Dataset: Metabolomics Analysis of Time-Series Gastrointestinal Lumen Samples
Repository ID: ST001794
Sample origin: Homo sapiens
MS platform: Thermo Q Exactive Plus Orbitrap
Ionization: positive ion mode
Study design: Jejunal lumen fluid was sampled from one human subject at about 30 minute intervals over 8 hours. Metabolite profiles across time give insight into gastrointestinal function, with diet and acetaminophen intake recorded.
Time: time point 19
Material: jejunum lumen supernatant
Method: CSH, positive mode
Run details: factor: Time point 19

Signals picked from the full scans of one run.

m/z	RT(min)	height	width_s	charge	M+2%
378.299	6.46	9.3e4	11	-	-
200.953	6.46	8.8e4	4	-	-
218.152	6.46	9.3e4	5	-	-
260.152	6.46	9.0e4	12	-	-
446.905	6.46	8.6e4	6	-	-
157.084	6.46	8.4e4	9	-	-
232.115	6.47	1.1e5	21	-	-
415.213	6.47	8.2e4	11	-	-
214.071	6.48	3.4e5	10	-	-
158.020	6.48	1.2e5	13	-	-
160.032	6.48	1.0e5	13	-	-
230.141	6.48	9.7e4	6	-	-
615.498	6.48	2.8e5	5	1	-
214.113	6.48	1.9e5	22	-	-
213.232	6.48	1.7e5	2	-	-
180.103	6.48	1.4e5	9	-	-
631.473	6.48	9.6e4	2	-	-
610.543	6.48	8.7e4	4	-	-
214.064	6.49	1.4e5	11	-	-
969.741	6.49	1.1e5	2	-	-
626.351	6.49	1.0e5	3	-	-
532.860	6.49	8.5e4	4	-	-
237.077	6.50	1.4e5	9	-	-
140.998	6.50	1.1e5	5	-	-
198.135	6.50	9.1e4	7	-	-
196.220	6.51	1.1e5	10	-	-
462.875	6.51	1.0e5	4	-	-
164.137	6.51	1.0e5	6	-	-
312.255	6.51	8.8e4	3	-	-
304.896	6.52	8.1e4	5	-	-
214.037	6.53	3.2e5	3	-	-
198.178	6.53	3.2e5	26	-	-
641.514	6.55	5.1e5	5	1	8
636.559	6.55	2.4e5	4	1	-
196.181	6.55	1.6e5	5	-	-
214.116	6.55	1.4e5	2	-	-
657.488	6.56	1.6e5	4	1	-
198.197	6.56	1.5e5	6	-	-
334.237	6.56	1.3e5	8	-	-
696.653	6.58	9.1e4	3	-	-
140.998	6.58	1.2e5	6	-	-
383.365	6.58	1.2e5	5	-	-
196.222	6.58	9.6e4	9	-	-
301.149	6.58	9.0e4	6	-	-
401.375	6.58	8.4e4	3	-	-
436.329	6.60	1.5e5	4	-	-
294.244	6.60	1.4e5	9	-	-
592.834	6.61	1.0e5	5	-	-
292.227	6.61	8.3e4	15	-	-
225.210	6.61	3.0e5	45	-	-
196.162	6.61	1.7e5	39	-	-
284.911	6.61	1.3e5	7	-	-
381.300	6.61	9.1e4	4	-	-
644.851	6.61	8.7e4	5	-	-
438.350	6.62	2.7e5	212	-	-
415.274	6.62	2.7e5	46	-	-
239.226	6.62	2.3e5	23	-	-
198.196	6.62	1.4e5	7	-	-
140.069	6.62	1.4e5	2	-	-
178.123	6.62	1.3e5	19	-	-
524.846	6.62	1.1e5	20	-	-
490.871	6.62	1.1e5	7	-	-
152.948	6.62	8.9e4	11	-	-
448.352	6.62	8.8e4	6	-	-
624.850	6.62	8.3e4	3	-	-
214.110	6.63	2.7e5	11	-	-
138.128	6.63	1.6e5	7	-	-
432.241	6.63	9.8e4	7	-	-
159.027	6.64	1.3e5	24	-	-
666.839	6.64	1.0e5	6	-	-
275.279	6.64	8.5e4	4	-	-
183.195	6.65	8.8e4	3	-	-
252.047	6.66	2.5e5	26	-	-
198.958	6.66	8.2e4	16	-	-
587.551	6.67	3.6e5	4	1	-
610.627	6.67	2.8e5	5	1	-
652.674	6.67	2.6e5	4	1	-
666.690	6.67	2.0e5	5	1	-
214.064	6.67	1.4e5	4	-	-
548.506	6.67	1.3e5	4	-	-
456.858	6.67	1.1e5	2	-	-
197.168	6.67	1.1e5	50	-	-
576.537	6.67	9.5e4	4	-	-
215.106	6.67	9.1e4	4	-	-
280.891	6.67	8.3e4	6	-	-
804.550	6.68	2.7e5	26	-	-
553.461	6.68	2.1e5	4	1	-
569.435	6.68	1.9e5	3	1	-
304.262	6.68	1.4e5	4	-	-
602.862	6.68	1.4e5	21	-	-
196.157	6.68	9.0e4	14	-	-
492.886	6.68	9.0e4	5	-	-
214.116	6.70	1.2e5	3	-	-
227.956	6.70	8.9e4	14	-	-
276.200	6.70	8.5e4	3	-	-
198.197	6.73	1.5e5	9	-	-
214.064	6.74	1.6e5	5	-	-
227.208	6.74	1.1e5	7	-	-
214.120	6.74	1.0e5	10	-	-
260.152	6.74	8.4e4	6	-	-
679.434	6.74	1.6e5	4	1	-
717.389	6.74	1.6e5	4	1	-
724.491	6.75	1.9e5	5	1	-
128.954	6.75	1.1e5	4	-	-
744.854	6.75	9.1e4	12	-	-
199.184	6.76	8.7e4	15	-	-
478.846	6.77	1.3e5	4	-	-
701.415	6.77	9.3e4	4	-	-
805.553	6.77	8.6e4	8	-	-
141.139	6.78	1.2e5	4	-	-
158.064	6.78	8.8e4	8	-	-
196.181	6.78	1.6e5	15	-	-
140.998	6.78	1.1e5	12	-	-
482.858	6.78	9.0e4	18	-	-
214.958	6.79	1.9e5	14	-	-
158.065	6.79	9.0e4	8	-	-
537.397	6.79	8.7e4	5	-	-
198.239	6.79	8.3e4	12	-	-
321.261	6.80	1.0e5	9	-	-
196.122	6.80	9.1e4	4	-	-
359.328	6.80	9.1e4	5	-	-
214.029	6.81	2.9e5	5	-	-
258.151	6.81	1.9e5	28	-	-
173.079	6.82	1.7e5	8	-	-
142.123	6.82	8.3e4	3	-	-
231.131	6.82	8.2e4	4	-	-
156.139	6.83	8.2e4	6	-	-
217.106	6.83	2.5e5	27	-	-
750.561	6.84	1.2e5	3	-	-
160.015	6.84	1.1e5	2	-	-
239.150	6.84	9.9e4	3	-	-
480.843	6.84	8.9e4	3	-	-
214.071	6.85	3.0e5	16	-	-
214.065	6.86	1.9e5	5	-	-
196.162	6.86	1.5e5	5	-	-
256.047	6.86	9.6e4	3	-	-
214.057	6.86	9.0e4	11	-	-
466.887	6.87	2.2e5	55	-	-
213.229	6.87	1.8e5	10	-	-
157.991	6.87	9.4e4	7	-	-
1083.934	6.88	2.8e5	4	-	-
944.744	6.88	2.4e5	4	-	-
589.533	6.88	2.0e5	5	-	-
159.027	6.88	1.6e5	11	-	-
137.124	6.89	4.9e5	4	-	-
562.522	6.89	4.2e5	5	1	-
137.127	6.89	3.3e5	4	-	-
137.375	6.89	2.0e5	4	-	-
163.113	6.89	1.7e5	4	-	-
350.256	6.89	1.6e5	16	-	-
144.132	6.89	1.6e5	5	-	-
548.739	6.89	1.4e5	4	-	-
205.123	6.89	1.3e5	3	-	-
219.176	6.89	1.3e5	3	-	-
492.440	6.89	1.2e5	5	-	-
591.557	6.89	1.2e5	3	-	-
137.378	6.89	1.1e5	4	-	-
424.898	6.90	2.8e5	87	-	-
149.060	6.90	2.6e5	5	-	-
383.365	6.90	1.4e5	5	-	-
232.115	6.90	1.1e5	7	-	-
1084.937	6.90	1.8e5	4	-	-
489.396	6.91	1.2e5	4	-	-
736.648	6.91	1.1e5	3	-	-
943.741	6.93	3.4e5	7	-	-
284.911	6.93	1.2e5	3	-	-
158.020	6.93	1.2e5	9	-	-
196.221	6.93	1.1e5	16	-	-
766.545	6.93	1.0e5	6	-	-
342.870	6.94	1.1e5	7	-	-
588.822	6.94	9.2e4	12	-	-
130.162	6.95	1.3e5	4	-	-
945.745	6.95	9.5e4	7	-	-
132.139	6.96	8.4e4	4	-	-
142.004	6.97	3.6e5	9	-	-
607.473	6.97	1.3e5	4	-	-
586.542	6.98	1.2e5	2	-	-
359.328	6.98	1.1e5	5	-	-
157.084	6.98	8.4e4	9	-	-
138.128	6.99	1.3e5	18	-	-
708.516	6.99	8.2e4	6	-	-
142.004	7.00	3.1e5	2	-	-
436.329	7.00	1.6e5	7	-	-
198.197	7.00	1.4e5	5	-	-
448.352	7.00	9.7e4	2	-	-
460.271	7.00	9.0e4	6	-	-
638.520	7.01	2.5e5	5	1	-
617.590	7.02	3.3e5	4	-	-
612.559	7.02	2.2e5	3	-	-
633.488	7.02	1.8e5	3	-	-
645.621	7.02	1.2e5	2	-	-
805.553	7.02	8.4e4	5	-	-
398.899	7.03	1.5e5	10	-	-
1012.825	7.03	1.2e5	2	-	-
260.152	7.03	8.8e4	6	-	-
1007.793	7.03	8.4e4	2	-	-
214.064	7.03	1.9e5	4	-	-
214.113	7.03	1.8e5	6	-	-
198.134	7.03	8.3e4	6	-	-
356.911	7.04	3.4e5	178	-	-
